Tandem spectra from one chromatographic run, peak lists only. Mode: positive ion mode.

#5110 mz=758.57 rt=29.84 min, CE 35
278.04, 90 | 325.31, 89 | 342.04, 72 | 344.08, 204 | 345.39, 70 | 363.30, 121 |
429.42, 94 | 457.24, 80 | 483.31, 110 | 517.31, 138 | 547.24, 545 | 548.14, 106 |
564.40, 166 | 565.42, 145 | 577.49, 70 | 591.33, 275 | 592.47, 181 | 594.44, 69 |
614.21, 91 | 627.34, 87 | 628.70, 117 | 633.46, 116 | 655.52, 89 | 670.49, 82 |
680.57, 72 | 695.47, 185 | 696.34, 83 | 700.45, 445 | 702.51, 219 | 713.48, 999 |
714.48, 279 | 722.80, 72 | 725.82, 74 | 728.87, 83 | 740.20, 770 | 741.03, 136

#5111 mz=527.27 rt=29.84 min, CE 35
438.32, 30 | 439.28, 28 | 481.32, 165 | 482.36, 999 | 483.46, 142 | 494.36, 22 |
495.35, 31 | 509.29, 56

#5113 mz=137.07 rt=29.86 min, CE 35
81.08, 80 | 89.02, 286 | 90.01, 999 | 91.08, 63 | 95.00, 100 | 108.98, 50 |
109.94, 23 | 115.64, 23 | 117.22, 23 | 118.11, 20 | 119.01, 93 | 119.98, 99

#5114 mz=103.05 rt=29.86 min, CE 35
59.92, 999 | 81.75, 999 | 82.51, 26 | 86.03, 154 | 90.70, 645

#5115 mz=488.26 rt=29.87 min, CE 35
193.21, 64 | 235.30, 169 | 238.18, 76 | 255.14, 80 | 256.03, 133 | 324.60, 59 |
325.74, 257 | 335.40, 126 | 343.82, 378 | 353.22, 82 | 361.97, 81 | 365.94, 60 |
382.01, 152 | 385.37, 99 | 399.45, 107 | 400.14, 60 | 402.19, 76 | 402.95, 80 |
409.42, 119 | 415.86, 88 | 427.10, 344 | 430.20, 84 | 433.34, 77 | 436.13, 85 |
445.24, 216 | 446.20, 272 | 454.21, 179 | 455.28, 123 | 458.19, 111 | 463.78, 161 |
465.49, 62 | 466.30, 143 | 471.13, 160 | 472.42, 999 | 473.78, 150 | 481.10, 208

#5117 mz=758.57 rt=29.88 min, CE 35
275.24, 142 | 343.12, 108 | 399.77, 110 | 447.40, 114 | 478.58, 189 | 503.32, 149 |
529.15, 266 | 546.45, 124 | 547.24, 806 | 557.22, 139 | 558.13, 150 | 564.06, 113 |
565.09, 266 | 575.75, 107 | 578.52, 132 | 589.94, 227 | 591.23, 186 | 621.21, 135 |
627.02, 212 | 629.57, 122 | 631.39, 162 | 669.74, 330 | 670.61, 249 | 674.18, 170 |
682.30, 147 | 695.24, 247 | 700.40, 482 | 703.93, 153 | 713.39, 999 | 714.37, 484 |
721.95, 217 | 722.84, 167 | 726.40, 169 | 740.30, 510 | 741.13, 241 | 742.34, 183

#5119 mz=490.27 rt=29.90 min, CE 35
217.03, 141 | 235.11, 323 | 237.20, 148 | 238.15, 114 | 255.12, 125 | 256.19, 143 |
311.10, 99 | 324.34, 93 | 325.19, 240 | 326.18, 193 | 341.80, 92 | 343.03, 999 |
344.03, 646 | 380.27, 166 | 381.28, 263 | 382.10, 178 | 396.66, 187 | 397.80, 252 |
398.92, 252 | 399.87, 156 | 414.97, 282 | 416.02, 279 | 433.00, 296 | 434.07, 278 |
436.07, 116 | 443.16, 114 | 444.47, 127 | 445.45, 164 | 454.19, 186 | 455.14, 131 |
469.61, 95 | 470.58, 309 | 471.38, 553 | 472.17, 551 | 473.30, 188 | 479.67, 93

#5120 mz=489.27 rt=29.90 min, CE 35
179.09, 80 | 217.30, 118 | 218.51, 127 | 221.19, 112 | 235.09, 228 | 237.03, 194 |
255.12, 183 | 267.34, 86 | 271.50, 81 | 281.39, 101 | 293.27, 112 | 308.24, 83 |
325.10, 360 | 342.11, 126 | 343.06, 673 | 345.29, 128 | 358.12, 95 | 360.70, 133 |
369.27, 85 | 396.40, 169 | 397.00, 97 | 399.00, 135 | 403.43, 78 | 415.03, 318 |
418.32, 84 | 425.31, 211 | 426.30, 89 | 433.12, 335 | 435.65, 133 | 444.29, 203 |
453.41, 180 | 454.23, 138 | 457.09, 164 | 470.79, 484 | 471.40, 999 | 472.14, 307

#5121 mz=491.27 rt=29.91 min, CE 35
233.20, 71 | 235.03, 198 | 237.18, 206 | 239.36, 201 | 297.34, 98 | 309.18, 73 |
326.16, 83 | 327.19, 229 | 343.70, 123 | 344.43, 164 | 345.11, 508 | 351.40, 77 |
363.44, 99 | 381.15, 110 | 382.98, 110 | 384.26, 100 | 399.00, 122 | 403.31, 150 |
416.09, 76 | 417.16, 283 | 427.38, 127 | 428.36, 205 | 429.39, 219 | 435.10, 95 |
437.30, 113 | 444.90, 98 | 445.52, 121 | 446.34, 631 | 447.38, 219 | 453.44, 86 |
455.59, 181 | 459.25, 140 | 466.62, 71 | 472.26, 209 | 473.30, 999 | 481.84, 121

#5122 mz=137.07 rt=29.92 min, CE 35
81.05, 42 | 89.97, 999 | 91.07, 35 | 95.06, 72 | 109.09, 40 | 118.93, 49 |
119.97, 73

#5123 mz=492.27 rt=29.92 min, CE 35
171.27, 331 | 218.94, 96 | 221.28, 101 | 235.00, 91 | 237.24, 538 | 242.86, 143 |
271.20, 147 | 326.60, 124 | 327.91, 208 | 345.97, 290 | 352.77, 169 | 356.26, 120 |
368.16, 169 | 380.05, 168 | 382.08, 140 | 384.13, 177 | 385.17, 229 | 387.70, 104 |
402.15, 145 | 403.24, 172 | 404.37, 180 | 417.76, 171 | 418.42, 108 | 429.17, 214 |
436.07, 111 | 446.31, 176 | 447.20, 999 | 448.29, 482 | 455.99, 175 | 456.60, 93 |
460.26, 97 | 469.49, 113 | 473.28, 117 | 474.42, 812 | 475.51, 151 | 482.71, 105

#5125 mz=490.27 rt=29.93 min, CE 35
216.76, 157 | 234.46, 121 | 235.09, 362 | 237.17, 146 | 238.12, 143 | 255.14, 245 |
256.11, 168 | 324.94, 235 | 326.10, 267 | 342.26, 261 | 343.07, 999 | 344.05, 649 |
379.98, 92 | 381.03, 289 | 382.11, 163 | 397.05, 315 | 398.17, 230 | 398.97, 344 |
399.94, 215 | 414.90, 454 | 415.91, 250 | 427.13, 111 | 432.86, 372 | 434.04, 333 |
436.25, 139 | 443.58, 113 | 444.42, 110 | 445.41, 96 | 446.44, 118 | 453.61, 181 |
454.26, 117 | 470.42, 190 | 471.14, 437 | 472.02, 806 | 473.16, 229 | 480.17, 104

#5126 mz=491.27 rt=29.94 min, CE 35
234.63, 198 | 235.41, 227 | 237.30, 999 | 239.14, 388 | 257.14, 190 | 305.30, 326 |
308.65, 165 | 326.98, 290 | 339.19, 156 | 344.85, 872 | 363.52, 225 | 365.15, 153 |
381.07, 259 | 382.10, 223 | 383.28, 241 | 384.38, 304 | 399.04, 227 | 400.03, 152 |
402.18, 183 | 410.22, 208 | 417.19, 220 | 427.24, 241 | 428.24, 146 | 435.07, 432 |
440.94, 210 | 445.07, 412 | 446.26, 850 | 447.23, 304 | 455.73, 323 | 458.70, 241 |
460.44, 181 | 468.24, 149 | 472.64, 836 | 473.43, 710 | 474.31, 371 | 482.37, 377

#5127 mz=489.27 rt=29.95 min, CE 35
206.47, 72 | 217.25, 245 | 235.04, 165 | 235.98, 161 | 237.10, 270 | 254.54, 136 |
255.17, 130 | 308.92, 125 | 311.08, 173 | 324.87, 301 | 342.90, 537 | 346.23, 78 |
360.42, 146 | 363.58, 122 | 364.29, 93 | 365.37, 102 | 381.27, 103 | 397.07, 232 |
398.62, 87 | 401.44, 127 | 405.23, 97 | 408.19, 78 | 414.71, 139 | 417.31, 84 |
426.18, 82 | 432.91, 212 | 435.91, 175 | 443.31, 132 | 444.48, 87 | 445.27, 180 |
454.24, 249 | 457.16, 106 | 459.41, 87 | 470.58, 396 | 471.33, 999 | 472.14, 363

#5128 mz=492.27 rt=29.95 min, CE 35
171.14, 384 | 235.18, 139 | 237.39, 960 | 239.32, 194 | 264.13, 137 | 271.16, 130 |
310.26, 171 | 325.15, 134 | 327.82, 171 | 345.99, 203 | 357.48, 169 | 362.19, 174 |
363.42, 122 | 369.32, 105 | 383.11, 135 | 385.15, 286 | 387.31, 137 | 390.44, 113 |
400.99, 132 | 405.74, 201 | 411.17, 209 | 413.80, 106 | 417.43, 180 | 418.27, 134 |
429.29, 233 | 436.06, 186 | 446.70, 536 | 447.32, 813 | 448.16, 457 | 456.19, 137 |
459.38, 138 | 460.52, 106 | 463.53, 120 | 472.29, 110 | 473.58, 789 | 474.35, 999

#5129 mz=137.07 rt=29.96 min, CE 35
81.08, 48 | 89.95, 999 | 91.09, 32 | 95.08, 69 | 109.09, 39 | 118.94, 48 |
119.98, 66

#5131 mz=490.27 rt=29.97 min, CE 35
217.00, 597 | 234.97, 576 | 237.25, 695 | 255.06, 287 | 256.04, 265 | 325.17, 259 |
326.20, 272 | 342.25, 186 | 343.03, 923 | 344.04, 590 | 360.29, 236 | 361.35, 191 |
362.22, 219 | 363.09, 217 | 380.25, 183 | 381.12, 398 | 382.11, 217 | 383.13, 214 |
396.92, 426 | 397.96, 420 | 398.86, 561 | 399.95, 182 | 414.41, 217 | 415.16, 498 |
415.99, 334 | 432.94, 540 | 434.00, 377 | 436.10, 320 | 445.20, 188 | 454.09, 542 |
455.10, 211 | 458.50, 227 | 470.63, 591 | 471.40, 999 | 472.21, 722 | 473.22, 465

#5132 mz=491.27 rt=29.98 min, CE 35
145.15, 98 | 217.50, 77 | 233.01, 109 | 235.08, 170 | 236.12, 79 | 237.33, 812 |
238.45, 353 | 239.18, 104 | 345.04, 345 | 350.26, 79 | 362.58, 102 | 365.33, 99 |
381.39, 140 | 382.15, 106 | 384.05, 329 | 395.18, 117 | 398.77, 90 | 399.67, 259 |
401.28, 98 | 403.57, 83 | 409.28, 112 | 417.06, 127 | 425.05, 196 | 427.39, 132 |
428.33, 114 | 430.31, 202 | 437.93, 90 | 445.19, 174 | 446.32, 652 | 447.32, 325 |
455.28, 180 | 457.42, 119 | 459.60, 97 | 473.27, 999 | 474.08, 99 | 475.14, 155

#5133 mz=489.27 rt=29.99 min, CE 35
217.37, 180 | 235.05, 759 | 236.05, 406 | 237.24, 594 | 238.62, 172 | 248.97, 115 |
258.24, 126 | 325.15, 261 | 342.73, 249 | 344.93, 108 | 348.57, 169 | 359.39, 131 |
361.35, 126 | 365.21, 189 | 370.41, 127 | 380.57, 180 | 381.53, 138 | 396.86, 181 |
397.78, 144 | 398.84, 165 | 408.33, 200 | 415.09, 145 | 425.05, 160 | 433.13, 167 |
436.00, 183 | 444.18, 389 | 445.40, 338 | 447.64, 141 | 452.09, 127 | 453.38, 339 |
454.22, 140 | 457.27, 305 | 460.96, 177 | 470.65, 549 | 471.47, 723 | 472.41, 999

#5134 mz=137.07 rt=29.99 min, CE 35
81.06, 48 | 90.00, 999 | 90.93, 32 | 95.03, 84 | 109.15, 38 | 119.22, 36 |
120.11, 67

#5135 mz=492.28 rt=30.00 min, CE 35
145.13, 186 | 171.25, 163 | 217.16, 104 | 221.26, 75 | 235.12, 192 | 237.26, 999 |
238.20, 98 | 239.28, 215 | 281.34, 132 | 346.03, 127 | 351.16, 101 | 361.94, 120 |
363.44, 105 | 364.25, 78 | 368.22, 83 | 369.40, 128 | 381.99, 86 | 383.03, 354 |
384.10, 77 | 385.20, 259 | 386.43, 105 | 400.60, 404 | 411.10, 124 | 429.35, 149 |
430.54, 85 | 432.37, 74 | 446.25, 108 | 447.31, 599 | 448.33, 200 | 456.32, 152 |
460.38, 162 | 464.25, 93 | 473.76, 212 | 474.47, 687 | 476.31, 123 | 479.13, 76

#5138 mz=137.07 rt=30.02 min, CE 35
81.06, 47 | 90.09, 999 | 91.05, 35 | 95.03, 70 | 108.98, 29 | 118.92, 49 |
119.99, 74

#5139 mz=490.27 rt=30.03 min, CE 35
145.06, 285 | 217.23, 165 | 235.05, 137 | 236.20, 111 | 237.31, 999 | 255.06, 122 |
255.98, 113 | 279.50, 132 | 345.04, 254 | 351.17, 123 | 360.24, 202 | 361.33, 301 |
362.27, 312 | 366.35, 127 | 367.26, 101 | 369.42, 181 | 380.62, 120 | 381.23, 250 |
382.58, 277 | 383.34, 277 | 391.39, 125 | 397.93, 220 | 398.85, 356 | 409.06, 189 |
415.83, 126 | 423.18, 108 | 426.98, 181 | 437.18, 142 | 445.36, 508 | 446.51, 135 |
454.31, 114 | 458.21, 446 | 471.75, 369 | 472.39, 788 | 473.56, 416 | 474.23, 350

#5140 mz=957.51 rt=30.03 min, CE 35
339.06, 204 | 353.26, 166 | 456.06, 120 | 484.26, 137 | 557.10, 312 | 587.02, 146 |
602.18, 115 | 611.37, 142 | 613.35, 121 | 614.49, 336 | 633.35, 110 | 730.58, 109 |
751.28, 319 | 762.60, 245 | 782.03, 163 | 783.30, 133 | 793.08, 244 | 810.68, 210 |
811.70, 128 | 812.31, 832 | 822.75, 175 | 866.33, 130 | 870.99, 182 | 894.98, 216 |
896.48, 380 | 912.15, 600 | 913.55, 112 | 914.65, 356 | 922.48, 254 | 925.75, 130 |
926.40, 443 | 936.30, 410 | 937.72, 136 | 939.76, 722 | 940.50, 638 | 947.03, 999

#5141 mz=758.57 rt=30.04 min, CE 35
235.12, 77 | 358.77, 121 | 444.58, 95 | 464.85, 76 | 465.73, 118 | 469.06, 74 |
471.31, 104 | 491.56, 77 | 501.45, 86 | 502.69, 225 | 528.32, 79 | 539.53, 96 |
573.70, 87 | 586.10, 102 | 590.09, 200 | 631.53, 116 | 652.53, 104 | 654.05, 167 |
671.45, 102 | 673.73, 74 | 674.71, 91 | 693.63, 98 | 694.94, 117 | 697.04, 94 |
712.03, 233 | 713.42, 999 | 714.46, 550 | 715.64, 219 | 721.53, 286 | 722.75, 103 |
725.31, 198 | 726.28, 232 | 729.85, 79 | 732.14, 123 | 734.31, 195 | 740.03, 647

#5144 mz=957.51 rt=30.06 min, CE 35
379.10, 167 | 419.25, 214 | 423.38, 373 | 441.11, 215 | 456.53, 150 | 498.79, 365 |
531.43, 326 | 546.45, 166 | 577.75, 146 | 584.41, 193 | 596.52, 357 | 613.59, 372 |
680.96, 190 | 704.54, 141 | 711.45, 198 | 755.97, 158 | 761.37, 178 | 788.06, 149 |
791.48, 268 | 792.67, 140 | 811.12, 275 | 812.25, 320 | 822.65, 524 | 869.70, 384 |
876.22, 123 | 895.44, 274 | 902.80, 206 | 912.51, 320 | 913.56, 339 | 914.57, 194 |
922.59, 999 | 925.59, 147 | 926.43, 167 | 939.73, 857 | 940.43, 316 | 941.05, 147

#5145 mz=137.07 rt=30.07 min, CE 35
81.08, 50 | 89.92, 999 | 90.99, 34 | 94.97, 72 | 109.13, 39 | 118.99, 44 |
120.07, 57

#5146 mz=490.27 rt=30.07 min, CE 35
145.18, 295 | 171.22, 155 | 232.77, 87 | 237.26, 999 | 238.30, 165 | 239.11, 240 |
280.29, 87 | 281.22, 138 | 307.10, 66 | 345.14, 80 | 351.03, 91 | 362.28, 183 |
363.27, 262 | 364.37, 72 | 369.21, 215 | 382.40, 120 | 383.12, 500 | 385.23, 287 |
399.54, 104 | 400.83, 621 | 404.32, 68 | 410.91, 77 | 418.01, 83 | 429.19, 184 |
436.19, 78 | 446.32, 116 | 447.30, 359 | 448.17, 170 | 456.67, 82 | 457.28, 65 |
472.72, 88 | 473.77, 148 | 474.42, 658 | 475.68, 244 | 476.63, 119 | 483.13, 65

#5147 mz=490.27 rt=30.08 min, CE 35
145.09, 367 | 235.21, 213 | 237.30, 857 | 238.21, 258 | 256.14, 96 | 289.34, 68 |
336.32, 84 | 345.07, 87 | 361.38, 266 | 362.43, 312 | 363.35, 119 | 364.24, 85 |
368.29, 160 | 370.25, 71 | 381.86, 634 | 383.14, 80 | 384.16, 363 | 398.80, 96 |
399.84, 552 | 403.40, 106 | 411.48, 84 | 427.07, 94 | 428.42, 66 | 435.19, 94 |
437.26, 81 | 446.42, 202 | 455.33, 99 | 456.16, 70 | 458.17, 92 | 459.16, 206 |
467.82, 103 | 472.24, 79 | 473.31, 999 | 474.67, 414 | 475.53, 105 | 482.41, 126

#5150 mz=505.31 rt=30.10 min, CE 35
414.18, 23 | 431.99, 764 | 449.31, 25 | 460.43, 26 | 461.31, 23 | 469.48, 27 |
481.05, 25 | 486.84, 102 | 487.89, 999 | 488.85, 61 | 489.45, 50

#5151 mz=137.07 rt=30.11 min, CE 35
81.07, 47 | 89.97, 999 | 91.05, 38 | 95.09, 68 | 109.12, 44 | 119.01, 52 |
120.00, 63

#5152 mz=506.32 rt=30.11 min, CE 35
249.35, 27 | 342.91, 42 | 360.28, 22 | 405.45, 20 | 431.46, 32 | 432.50, 258 |
433.17, 787 | 450.26, 149 | 460.68, 37 | 461.40, 72 | 462.45, 38 | 470.58, 46 |
474.38, 23 | 488.14, 359 | 489.01, 999 | 489.93, 32

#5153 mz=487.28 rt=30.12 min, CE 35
235.73, 122 | 237.29, 318 | 280.30, 71 | 326.16, 80 | 343.29, 157 | 352.20, 81 |
359.20, 58 | 360.04, 80 | 361.21, 163 | 369.22, 68 | 390.03, 70 | 397.13, 177 |
398.04, 59 | 401.19, 70 | 412.60, 77 | 414.93, 186 | 423.33, 91 | 425.50, 144 |
426.36, 68 | 428.46, 68 | 432.37, 252 | 433.21, 999 | 434.45, 65 | 442.18, 77 |
443.01, 59 | 444.38, 63 | 445.30, 173 | 453.26, 73 | 454.04, 111 | 456.30, 87 |
457.19, 61 | 470.44, 164 | 471.07, 361 | 472.42, 559 | 473.50, 320 | 480.33, 89

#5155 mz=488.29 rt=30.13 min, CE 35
309.38, 27 | 341.11, 64 | 342.21, 54 | 358.41, 43 | 359.16, 75 | 360.14, 61 |
413.06, 37 | 414.09, 27 | 423.45, 20 | 431.01, 999 | 432.11, 444 | 442.26, 28 |
451.30, 26 | 452.22, 24 | 468.64, 49 | 469.32, 78 | 470.28, 55

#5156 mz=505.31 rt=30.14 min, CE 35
342.14, 29 | 359.07, 29 | 407.13, 23 | 431.25, 276 | 432.07, 719 | 449.32, 65 |
459.25, 43 | 460.41, 32 | 461.54, 40 | 468.91, 20 | 469.88, 23 | 481.24, 30 |
487.10, 490 | 487.98, 999 | 488.92, 34

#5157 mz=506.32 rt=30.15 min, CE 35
405.42, 30 | 415.17, 24 | 424.81, 20 | 432.06, 227 | 433.07, 783 | 449.40, 37 |
450.39, 154 | 460.28, 27 | 461.33, 92 | 462.43, 48 | 471.20, 23 | 481.16, 67 |
487.10, 21 | 488.10, 618 | 488.98, 999 | 490.25, 34

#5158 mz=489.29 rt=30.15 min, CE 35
170.11, 39 | 234.98, 48 | 237.46, 131 | 240.21, 35 | 283.26, 49 | 311.19, 59 |
313.32, 45 | 331.38, 37 | 342.94, 233 | 347.00, 75 | 360.16, 99 | 361.11, 99 |
385.23, 49 | 390.23, 43 | 397.88, 78 | 398.96, 77 | 415.02, 100 | 425.22, 95 |
426.08, 64 | 429.51, 62 | 432.94, 999 | 433.96, 48 | 439.37, 36 | 443.20, 68 |
444.40, 122 | 452.20, 46 | 453.09, 140 | 454.23, 81 | 456.26, 41 | 457.52, 96 |
463.69, 45 | 467.42, 41 | 470.30, 112 | 471.18, 488 | 472.53, 79 | 473.65, 186

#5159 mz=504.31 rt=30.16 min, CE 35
160.99, 30 | 340.85, 23 | 412.74, 21 | 430.17, 130 | 431.07, 856 | 448.34, 40 |
458.78, 35 | 459.42, 28 | 486.08, 259 | 486.99, 999

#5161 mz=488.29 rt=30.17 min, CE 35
309.00, 29 | 341.03, 54 | 342.11, 59 | 358.92, 74 | 360.08, 41 | 413.08, 41 |
413.98, 28 | 430.99, 999 | 432.16, 357 | 442.32, 22 | 468.32, 24 | 469.20, 98 |
470.20, 52

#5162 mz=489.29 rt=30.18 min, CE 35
235.10, 62 | 237.10, 110 | 259.36, 42 | 310.63, 81 | 313.35, 38 | 325.22, 64 |
329.12, 99 | 342.69, 152 | 343.35, 192 | 360.35, 73 | 361.07, 145 | 362.26, 55 |
363.41, 44 | 390.83, 54 | 400.24, 42 | 406.75, 81 | 408.37, 53 | 414.54, 62 |
415.29, 58 | 418.02, 75 | 425.37, 54 | 431.25, 48 | 432.33, 301 | 432.99, 999 |
436.01, 63 | 442.57, 120 | 443.53, 120 | 444.23, 108 | 445.35, 71 | 453.39, 76 |
454.20, 43 | 470.65, 260 | 471.38, 278 | 472.33, 202 | 473.04, 170 | 473.88, 46

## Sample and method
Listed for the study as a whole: Medicago truncatula, blank sample
Instrument: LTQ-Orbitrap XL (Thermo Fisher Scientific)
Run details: tissue: shoot; cultivar: Jemalong A17; treatment: 13C-labeled
Project: Medicago truncatula shoot metabolite analysis using stable isotopes
Repository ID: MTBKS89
